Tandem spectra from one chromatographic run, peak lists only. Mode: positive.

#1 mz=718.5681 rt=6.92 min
+++ over 30%: 578.525	577.523 | ++ 5 to 30%: 579.522	576.506	575.499	571.024	480.301	339.294	313.272	309.325	286.177	282.276	265.250	257.253	239.246	111.112	109.008	95.084	85.105	83.083 | + up to 5%: 683.316	643.316	574.471	434.180	314.277	308.299	288.197	266.261	247.250	240.246	177.177	165.155	163.162	149.132	97.102	69.067

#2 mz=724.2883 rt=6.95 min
+++ over 30%: 685.229	683.230 | ++ 5 to 30%: 686.239	684.237	668.202	667.200	627.167	415.104	359.048	333.036 | + up to 5%: 669.203	590.251	579.542	578.495	549.223	494.150	493.165	477.065	435.118	433.118	417.117	402.072	401.088	399.087	387.095	377.074	363.027	361.050	335.020	317.039	295.076	279.110	243.169	241.195	223.054	147.123

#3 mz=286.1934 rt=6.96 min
+++ over 30%: 186.058	175.063 | ++ 5 to 30%: 268.161	244.124	230.875	228.142	224.098	202.091	201.082	200.069	189.084	188.074	187.062	174.052	172.065	160.088	158.064	147.073	146.061	133.050 | + up to 5%: 284.334	271.123	185.088	162.053

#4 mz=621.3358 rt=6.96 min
+++ over 30%: 510.188	509.184	453.128	279.117	271.206	223.051	215.142 | ++ 5 to 30%: 567.252	566.271	565.250	454.125	398.053	397.070	340.355	335.180	321.030	306.160	296.205	286.185	283.134	282.137	280.117	277.054	272.216	241.189	241.066	238.983	231.077	214.172	213.166	205.040	187.033	175.021	159.080	147.022	83.054

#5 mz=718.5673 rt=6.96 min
+++ over 30%: 578.527	577.519 | ++ 5 to 30%: 671.669	579.542	576.508	575.504	440.030	439.883	420.268	334.058	313.276	308.294	282.280	266.260	265.257	151.147	97.102	95.083 | + up to 5%: 715.507	683.232	667.200	578.378	393.251	365.095	351.140	286.199	283.252	247.241	239.242	216.070	165.187	139.117	135.117	121.101	111.121	107.087

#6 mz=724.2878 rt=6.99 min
+++ over 30%: 685.233	684.233	683.230 | ++ 5 to 30%: 686.229	667.198	417.105	415.107	359.048	333.039 | + up to 5%: 687.217	686.434	669.200	668.217	628.165	627.170	505.056	493.138	460.492	435.102	401.071	399.079	395.023	383.071	377.053	304.990	274.999	210.939

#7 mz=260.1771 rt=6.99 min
+++ over 30%: 175.062 | ++ 5 to 30%: 258.150	202.082	201.095	200.102	190.097	189.079	188.081	187.063	186.055	176.144	176.068	173.078	161.044	159.068	147.068	146.062	144.047	133.058

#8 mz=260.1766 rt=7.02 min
+++ over 30%: 175.062 | ++ 5 to 30%: 258.146	214.079	202.089	200.066	189.070	188.067	186.057	176.067	147.067	146.059	144.077

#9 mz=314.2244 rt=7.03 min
+++ over 30%: 312.335	227.094	214.088	212.069	188.075	186.062	175.062	146.063 | ++ 5 to 30%: 312.224	298.325	289.193	212.143	203.089	200.066	198.097	189.078	185.086	178.077	176.059	160.050	147.068

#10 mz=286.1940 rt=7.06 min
+++ over 30%: 186.057	175.064 | ++ 5 to 30%: 284.298	247.035	240.215	204.098	203.089	202.087	201.070	200.996	200.074	198.097	189.084	188.075	187.062	184.077	176.068	174.056	162.065	160.049	147.071	146.062	130.061	104.049 | + up to 5%: 284.686	272.163	270.190	230.101	214.112	212.091	183.174	177.075

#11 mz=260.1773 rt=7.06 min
+++ over 30%: 188.072	175.064 | ++ 5 to 30%: 258.151	245.111	202.136	189.074	186.058	176.076	175.155	172.073	160.062	159.065	148.075	147.070	146.063	134.060	133.058	131.073	77.045 | + up to 5%: 187.068	186.882	180.065

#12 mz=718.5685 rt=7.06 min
+++ over 30%: 578.527	577.515 | ++ 5 to 30%: 703.168	631.792	579.528	576.524	575.505	532.183	467.301	388.852	381.373	339.302	314.276	308.307	298.205	282.282	281.314	267.275	266.244	265.257	239.227	237.223	151.155	137.125	123.119	122.061	112.125	111.121	99.112	85.099	83.089 | + up to 5%: 505.386	480.314	222.222	179.177

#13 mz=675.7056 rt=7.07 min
+++ over 30%: 339.344	338.342 | ++ 5 to 30%: 340.351	322.321	321.312	303.307	226.221	184.171	164.157	156.140	114.090 | + up to 5%: 528.543	384.178	288.189	286.166	282.277	277.298	268.267	261.255	260.174	256.895	251.236	221.218	212.198	209.197	207.213	181.161	179.185	177.163	141.132	123.119	121.116	98.109	97.070	96.087	95.081

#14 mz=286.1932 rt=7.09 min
+++ over 30%: 186.057	175.064 | ++ 5 to 30%: 202.090	201.076	200.070	198.093	188.073	187.058	176.065	174.054	147.066	130.067 | + up to 5%: 284.316	265.828	242.116	240.176	224.145	216.107	203.091	190.096	189.076	173.086	162.056	159.068	146.062	103.056

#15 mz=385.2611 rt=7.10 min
+++ over 30%: 273.124	160.996	102.011 | ++ 5 to 30%: 275.115	274.124	162.986	161.999 | + up to 5%: 383.360	368.365	357.377	324.332	322.246	287.126	273.247	270.189	232.096	231.103	197.075	183.830	156.108	118.971	103.011

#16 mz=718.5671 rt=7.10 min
+++ over 30%: 578.521	577.518 | ++ 5 to 30%: 633.458	579.508	579.383	576.491	575.521	482.313	370.963	365.752	339.293	338.358	331.708	321.263	313.277	308.301	283.277	282.281	282.169	266.254	265.250	247.245	239.239	237.222	219.220	165.162	163.145	149.132	136.133	123.126	113.139	111.081	110.102	97.064	95.086	83.083

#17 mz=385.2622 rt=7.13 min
+++ over 30%: 273.122	160.996 | ++ 5 to 30%: 274.127	162.996	118.975	102.012	84.987 | + up to 5%: 275.118	231.097	175.011	135.094	119.093	103.017

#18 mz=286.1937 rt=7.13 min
+++ over 30%: 186.054	175.063 | ++ 5 to 30%: 202.087	201.076	200.075	198.089	189.078	188.068	187.061	177.066	176.068	159.059	158.056	147.067	146.058	95.089 | + up to 5%: 272.130	271.195	216.097	214.086	212.107	203.083	199.066	197.084	185.100	184.080	174.060	172.081	132.154	118.066	93.055

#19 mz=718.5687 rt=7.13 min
+++ over 30%: 577.519 | ++ 5 to 30%: 582.147	579.535	578.518	576.522	575.492	444.317	340.295	339.281	325.089	313.270	282.274	266.261	265.255	248.243	239.232	229.143	214.162	137.132	121.097	110.102	93.071	81.068	71.094 | + up to 5%: 683.562	673.749	578.383	536.364	431.314	295.283	221.224	151.163	136.126	113.091

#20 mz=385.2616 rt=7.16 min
+++ over 30%: 273.122 | ++ 5 to 30%: 383.288	274.127	264.915	231.095	214.144	200.066	162.993	162.000	160.997	126.040	118.975	105.065	102.013 | + up to 5%: 382.283	381.347	368.366	347.209	324.333	232.106	206.198	143.970

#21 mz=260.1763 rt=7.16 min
+++ over 30%: 175.062 | ++ 5 to 30%: 258.154	229.038	200.084	189.081	188.073	187.068	186.049	176.065	174.052	159.068	156.076	155.074	147.071	146.061	133.050	106.067	104.052 | + up to 5%: 258.276	163.064	148.075

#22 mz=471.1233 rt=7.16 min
+++ over 30%: 469.388	368.345	172.115 | ++ 5 to 30%: 468.427	369.355	341.237	333.278	329.334	328.319	311.295	286.019	279.904	229.193	128.156	116.058 | + up to 5%: 469.003

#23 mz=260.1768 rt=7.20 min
+++ over 30%: 175.064 | ++ 5 to 30%: 258.143	205.147	189.077	188.070	186.053	184.081	176.062	174.069	173.985	169.085	147.074	146.059	116.080	105.032	104.048	93.056 | + up to 5%: 187.059	159.076	146.189

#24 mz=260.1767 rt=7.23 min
+++ over 30%: 186.055	175.061 | ++ 5 to 30%: 258.155	189.069	188.075	176.062	148.075	147.071	146.061	121.084	118.066	93.056 | + up to 5%: 245.120	158.065

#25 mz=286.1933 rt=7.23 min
+++ over 30%: 186.058	175.064 | ++ 5 to 30%: 202.090	201.078	198.093	188.070	187.056	176.069	174.053	159.063	147.066	146.058 | + up to 5%: 284.316	284.196	270.965	270.179	244.133	241.254	240.235	240.152	230.110	217.092	216.097	196.074	185.966	184.063	162.056	158.064	148.067	133.050

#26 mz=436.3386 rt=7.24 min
+++ over 30%: 421.307	420.274	387.457	380.256	378.303	364.210	351.210	331.174	286.176	270.283 | ++ 5 to 30%: 406.261	337.175

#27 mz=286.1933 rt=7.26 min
+++ over 30%: 188.069	186.056	175.065 | ++ 5 to 30%: 214.090	202.085	201.080	200.071	189.076	187.055	185.927	176.071	174.055	147.069	146.060	93.049 | + up to 5%: 284.335	274.193	270.168	241.106	240.194	228.142	227.122	213.082	204.089	198.087	197.084	192.096	190.078	184.076	162.056	158.057	133.050

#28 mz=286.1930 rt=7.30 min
+++ over 30%: 188.073	186.055	175.062 | ++ 5 to 30%: 261.079	202.083	201.081	200.072	189.078	187.060	176.067	174.053	159.060	147.064	146.060	116.045 | + up to 5%: 284.313	284.178	256.925	256.169	251.064	230.119	199.089	186.201	185.077	184.076	172.077	170.064	160.058	148.079	140.043	133.050	118.066

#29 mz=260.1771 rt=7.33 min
+++ over 30%: 175.065 | ++ 5 to 30%: 217.139	188.070	186.059	184.072	176.079	173.111	172.073	162.056	158.057	147.072	146.063	130.067	89.036 | + up to 5%: 189.092	185.085

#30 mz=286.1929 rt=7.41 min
+++ over 30%: 198.088	189.080	188.076	186.058	175.063 | ++ 5 to 30%: 284.331	227.094	216.098	203.098	202.082	187.071	184.077	183.062	176.068	172.082	167.060	159.068	158.065	147.072

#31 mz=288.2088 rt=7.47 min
+++ over 30%: 286.180	188.070	186.055	175.065	147.071 | ++ 5 to 30%: 286.318	244.155	204.117	202.088	200.076	176.060	174.052	159.064	158.065	148.068	146.058

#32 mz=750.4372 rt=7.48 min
+++ over 30%: 711.386	710.390	709.383 | ++ 5 to 30%: 712.380	696.328	695.334	653.411	615.495	441.347	388.225	387.237	347.282	298.349	147.115 | + up to 5%: 693.370	656.314	487.184

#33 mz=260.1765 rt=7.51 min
+++ over 30%: 175.061	147.068 | ++ 5 to 30%: 202.092	191.100	188.216	188.076	186.059	185.069	176.064	172.074	162.073	161.053	146.063	129.060	117.044

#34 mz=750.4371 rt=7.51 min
+++ over 30%: 711.385	710.385	709.379 | ++ 5 to 30%: 712.387	694.360	693.356	189.167 | + up to 5%: 713.382	695.325	693.905	657.328	655.303	653.316	646.927	637.297	631.417	507.185	506.319	490.186	489.199	453.273	441.289	433.146	419.186	387.259	265.206

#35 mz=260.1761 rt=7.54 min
+++ over 30%: 189.083	175.066	147.073 | ++ 5 to 30%: 258.151	254.949	190.071	188.070	187.052	186.058	176.076	167.078	162.057	160.116	148.146	146.059	104.049

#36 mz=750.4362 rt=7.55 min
+++ over 30%: 711.382	710.389	709.387 | ++ 5 to 30%: 712.388	695.347	693.342	521.232 | + up to 5%: 724.491	709.951	696.351	694.348	654.537	653.333	651.182	637.302	631.431	616.509	615.480	597.227	503.213	487.186	483.871	463.233	441.209	398.720	387.218	351.082	335.051	333.070	269.103	265.186	83.083

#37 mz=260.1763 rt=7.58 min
+++ over 30%: 175.063	147.068 | ++ 5 to 30%: 258.155	242.158	176.073	146.056	130.069	118.067

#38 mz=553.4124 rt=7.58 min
+++ over 30%: 313.185 | ++ 5 to 30%: 550.616	314.190	312.180	298.344	263.203 | + up to 5%: 551.642	551.413	451.308	315.178	313.738	313.022	299.341	299.066	288.210

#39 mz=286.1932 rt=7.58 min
+++ over 30%: 188.074	186.057	175.067 | ++ 5 to 30%: 284.327	215.107	207.189	202.092	201.084	185.087	184.068	176.077	174.059	172.083	158.090	146.062

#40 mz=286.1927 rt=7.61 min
+++ over 30%: 188.076	186.059	175.065	159.073 | ++ 5 to 30%: 284.342	241.158	201.079	200.073	190.098	189.085	187.061	185.094	184.074	183.064	176.075	174.053	162.058	147.051	146.064	136.075

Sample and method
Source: Pseudomonas aeruginosa
MS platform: microTOF LC
Study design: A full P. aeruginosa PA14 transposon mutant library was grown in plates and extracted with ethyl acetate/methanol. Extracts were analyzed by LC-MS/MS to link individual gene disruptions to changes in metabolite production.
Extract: ethyl acetate/methanol
Genotype: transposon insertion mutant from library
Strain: PA14
Study: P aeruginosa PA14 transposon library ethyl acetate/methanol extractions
